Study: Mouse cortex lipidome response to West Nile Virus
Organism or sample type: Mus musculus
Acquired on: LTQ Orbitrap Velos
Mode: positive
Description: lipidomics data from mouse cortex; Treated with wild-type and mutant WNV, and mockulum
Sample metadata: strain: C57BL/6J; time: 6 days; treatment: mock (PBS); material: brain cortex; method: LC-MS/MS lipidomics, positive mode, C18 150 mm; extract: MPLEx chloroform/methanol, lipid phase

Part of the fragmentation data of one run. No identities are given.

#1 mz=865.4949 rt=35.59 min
mz, Rel. Int.
383.271, 0.076
407.309, 0.118
481.265, 0.641
505.219, 1.000
506.123, 0.023
780.563, 0.020
847.489, 0.106

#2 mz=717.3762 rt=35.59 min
mz, Rel. Int.
128.954, 0.126
163.112, 0.119
219.174, 1.000
232.994, 0.059
272.763, 0.073
323.987, 0.067
525.438, 0.064

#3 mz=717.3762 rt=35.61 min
mz, Rel. Int.
217.178, 0.334
219.151, 0.223
482.241, 0.274
484.226, 0.312
548.515, 0.205
650.090, 0.308
655.350, 0.299
657.052, 0.291
659.515, 0.321
661.452, 0.443
673.036, 0.216
698.613, 0.205
699.457, 1.000
700.585, 0.383

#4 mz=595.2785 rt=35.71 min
mz, Rel. Int.
239.137, 0.362
312.324, 0.035
321.991, 0.245
363.206, 0.044
371.041, 0.051
433.459, 0.033
505.455, 0.028
510.037, 0.035
523.556, 0.104
539.144, 0.203
559.354, 0.029
576.413, 0.124
578.070, 1.000
578.837, 0.038

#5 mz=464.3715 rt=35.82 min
mz, Rel. Int.
323.291, 0.025
419.273, 1.000
420.383, 0.021
446.297, 0.167
447.352, 0.168

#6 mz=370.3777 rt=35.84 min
mz, Rel. Int.
195.158, 0.186
227.246, 0.190
282.115, 0.360
284.904, 0.170
295.040, 0.174
307.316, 0.113
313.084, 0.129
325.267, 0.215
328.198, 0.374
329.038, 0.307
334.189, 0.156
352.344, 1.000
353.238, 0.812
355.108, 0.188

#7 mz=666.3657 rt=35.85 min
mz, Rel. Int.
215.142, 0.036
223.051, 0.043
271.205, 0.070
279.114, 0.101
335.176, 0.110
433.153, 0.059
453.121, 0.088
509.184, 0.418
565.246, 0.129
621.309, 1.000

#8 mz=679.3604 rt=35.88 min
mz, Rel. Int.
228.128, 0.173
323.208, 0.334
469.440, 0.173
594.330, 0.365
616.326, 0.201
617.498, 0.324
619.654, 0.250
621.541, 0.188
635.411, 0.347
636.524, 0.368
660.820, 0.468
661.493, 0.883
662.490, 1.000
663.160, 0.170

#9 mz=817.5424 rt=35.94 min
mz, Rel. Int.
106.855, 0.043
130.919, 0.047
163.112, 0.174
184.073, 0.102
219.174, 1.000
263.137, 0.041
289.195, 0.041
358.088, 0.040
399.917, 0.047
485.133, 0.056
666.133, 0.038
767.418, 0.042

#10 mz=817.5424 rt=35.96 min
mz, Rel. Int.
219.104, 0.084
513.378, 0.049
538.304, 0.121
575.567, 0.093
576.282, 0.584
576.991, 0.046
631.375, 0.067
632.296, 1.000
641.246, 0.055
676.999, 0.098
688.401, 0.090
719.521, 0.074
799.483, 0.215
800.653, 0.089

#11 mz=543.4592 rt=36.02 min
mz, Rel. Int.
227.093, 0.037
311.325, 0.040
411.115, 0.040
458.068, 0.035
469.168, 0.050
480.439, 0.033
483.355, 0.060
485.312, 0.060
487.159, 0.077
496.361, 0.041
508.354, 0.086
525.435, 1.000
526.271, 0.407
527.120, 0.035

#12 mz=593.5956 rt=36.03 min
mz, Rel. Int.
100.121, 0.053
128.953, 0.140
184.073, 0.085
211.078, 0.048
211.940, 0.051
213.962, 0.053
230.095, 0.052
265.249, 0.083
282.279, 0.186
285.006, 0.058
312.326, 0.657
479.080, 0.070
537.133, 1.000
538.133, 0.255

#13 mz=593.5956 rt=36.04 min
mz, Rel. Int.
265.303, 0.030
282.239, 1.000
312.268, 0.701
487.082, 0.039
508.171, 0.031
509.076, 0.028
530.418, 0.045
533.491, 0.031
535.530, 0.040
537.150, 0.361
538.191, 0.075
548.608, 0.058
575.546, 0.115
576.520, 0.047

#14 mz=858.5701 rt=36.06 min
mz, Rel. Int.
110.021, 0.034
120.966, 0.174
184.073, 0.087
207.998, 1.000
487.220, 0.032
651.533, 0.171
673.515, 0.317
771.491, 0.062

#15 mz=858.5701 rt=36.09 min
mz, Rel. Int.
207.961, 0.110
456.148, 0.022
651.552, 0.210
673.522, 1.000
674.398, 0.030
691.709, 0.020
760.615, 0.115
771.499, 0.521
840.715, 0.072

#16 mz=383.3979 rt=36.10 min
mz, Rel. Int.
179.185, 0.140
247.295, 0.228
257.303, 0.189
271.027, 0.141
273.265, 0.167
287.306, 0.147
298.131, 0.140
299.358, 0.125
309.227, 0.168
325.175, 0.114
326.096, 0.137
327.068, 0.273
365.346, 1.000
366.377, 0.179

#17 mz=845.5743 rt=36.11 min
mz, Rel. Int.
122.895, 0.052
163.111, 0.170
184.073, 0.193
214.074, 0.050
219.174, 1.000
276.721, 0.052
323.323, 0.065
327.901, 0.050
524.244, 0.050
662.481, 0.165
704.490, 0.080
791.688, 0.053
819.679, 0.050
839.751, 0.059

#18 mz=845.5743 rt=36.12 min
mz, Rel. Int.
184.102, 0.184
219.078, 0.393
576.238, 1.000
632.425, 0.436
660.644, 0.353
704.506, 0.363
721.428, 0.191
786.573, 0.603
801.169, 0.135
802.600, 0.420
809.511, 0.224
827.019, 0.306
827.631, 0.810
828.431, 0.270

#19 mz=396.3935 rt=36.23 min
mz, Rel. Int.
182.192, 0.136
223.004, 0.288
242.192, 0.132
256.241, 0.136
283.101, 0.269
284.218, 0.182
306.372, 0.235
310.894, 0.490
336.279, 0.254
351.312, 0.187
352.239, 0.165
368.251, 0.175
378.324, 1.000
379.351, 0.169

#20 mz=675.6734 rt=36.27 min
mz, Rel. Int.
338.389, 0.550
448.358, 0.227
461.452, 0.215
505.277, 0.198
524.122, 0.311
577.566, 0.206
590.054, 0.293
590.961, 0.208
615.531, 0.386
617.397, 0.341
631.693, 0.347
657.611, 1.000
658.542, 0.402
663.234, 0.162

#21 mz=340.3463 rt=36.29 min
mz, Rel. Int.
227.207, 0.021
228.220, 0.021
241.244, 0.027
256.196, 0.028
269.242, 0.022
270.260, 0.021
284.241, 0.026
303.287, 0.021
304.345, 0.027
305.238, 0.528
322.300, 0.051
323.294, 1.000

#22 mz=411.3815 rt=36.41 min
mz, Rel. Int.
109.074, 0.435
127.145, 0.284
168.901, 0.051
216.952, 0.161
225.085, 0.055
293.356, 0.076
305.341, 0.046
321.194, 0.118
326.312, 0.118
338.202, 0.051
350.999, 0.117
369.191, 0.719
376.399, 0.049
393.337, 1.000

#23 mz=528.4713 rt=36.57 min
mz, Rel. Int.
311.346, 0.132
353.186, 0.159
381.253, 0.153
385.006, 0.229
442.939, 0.260
456.375, 0.248
465.331, 0.133
468.128, 0.156
469.333, 0.118
470.466, 0.342
483.502, 0.537
510.360, 0.501
511.313, 1.000
512.174, 0.195

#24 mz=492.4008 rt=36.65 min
mz, Rel. Int.
270.199, 0.932
271.102, 0.020
292.262, 0.052
447.364, 0.342
474.416, 0.057
475.277, 0.028
492.397, 1.000

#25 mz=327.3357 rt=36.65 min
mz, Rel. Int.
98.984, 1.000
108.057, 0.051
153.068, 0.063
164.919, 0.127
174.992, 0.325
233.036, 0.085
251.046, 0.074
266.990, 0.056

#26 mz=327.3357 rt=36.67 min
mz, Rel. Int.
174.995, 0.099
187.200, 0.026
192.997, 0.031
197.109, 0.028
241.973, 0.038
248.833, 0.028
250.946, 1.000
263.248, 0.043
265.167, 0.029
267.207, 0.068
281.312, 0.278
296.731, 0.044
309.318, 0.257
319.196, 0.038

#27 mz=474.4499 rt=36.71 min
mz, Rel. Int.
302.166, 0.089
306.330, 0.118
383.196, 0.088
388.947, 0.175
411.265, 0.525
414.105, 0.175
415.954, 0.092
417.276, 0.093
418.167, 0.457
429.432, 0.326
441.397, 0.095
456.731, 0.951
457.384, 1.000
458.417, 0.416

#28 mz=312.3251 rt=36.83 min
mz, Rel. Int.
102.120, 0.129
116.094, 0.109
183.104, 0.326
186.089, 0.180
203.059, 0.104
226.945, 0.152
253.243, 0.116
257.292, 0.291
258.254, 0.951
267.206, 0.253
277.254, 0.151
284.298, 0.167
294.237, 1.000
295.190, 0.785

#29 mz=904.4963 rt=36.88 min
mz, Rel. Int.
91.054, 0.037
110.021, 0.065
120.966, 0.301
131.085, 0.026
207.997, 1.000
209.001, 0.109
210.002, 0.083
488.224, 0.027
697.507, 0.082
717.483, 0.034
718.487, 0.069
719.490, 0.401
737.503, 0.025
817.457, 0.026

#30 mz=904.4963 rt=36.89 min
mz, Rel. Int.
207.944, 0.038
696.545, 0.034
697.518, 0.165
717.603, 0.074
718.493, 0.171
719.532, 1.000
737.519, 0.029
805.568, 0.021
806.640, 0.091
816.527, 0.102
817.582, 0.379
818.508, 0.021
